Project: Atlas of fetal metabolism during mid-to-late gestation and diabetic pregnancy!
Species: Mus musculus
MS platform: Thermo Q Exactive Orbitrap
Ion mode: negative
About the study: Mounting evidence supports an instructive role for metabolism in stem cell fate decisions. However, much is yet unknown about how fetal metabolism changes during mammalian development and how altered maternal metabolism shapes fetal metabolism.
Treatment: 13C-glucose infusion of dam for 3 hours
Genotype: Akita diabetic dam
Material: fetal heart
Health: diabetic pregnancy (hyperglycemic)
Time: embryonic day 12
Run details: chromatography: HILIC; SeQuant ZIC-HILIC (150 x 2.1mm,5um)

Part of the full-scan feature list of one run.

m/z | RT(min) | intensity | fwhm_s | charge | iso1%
311.2941 | 26.90 | 7.2e3 | 80 | - | -
182.9899 | 26.96 | 8.4e4 | 151 | - | -
77.0129 | 26.96 | 1.5e4 | 63 | - | -
182.9262 | 26.96 | 1.2e4 | 45 | - | -
213.1481 | 26.96 | 7.6e3 | 42 | - | -
298.1281 | 27.02 | 7.6e3 | 52 | - | -
183.0279 | 27.08 | 5.2e4 | 38 | - | -
95.0122 | 27.13 | 7.4e3 | 80 | - | -
82.0282 | 27.19 | 7.3e3 | 38 | - | -
182.9365 | 27.31 | 9.0e4 | 62 | - | -
166.0306 | 27.37 | 2.6e4 | 66 | - | -
167.0521 | 27.49 | 2.6e4 | 49 | - | -
166.0641 | 27.49 | 2.0e4 | 21 | - | -
184.9278 | 27.60 | 1.0e4 | 24 | - | -
182.9557 | 27.66 | 6.9e4 | 27 | - | -
183.0309 | 27.66 | 1.7e4 | 28 | - | -
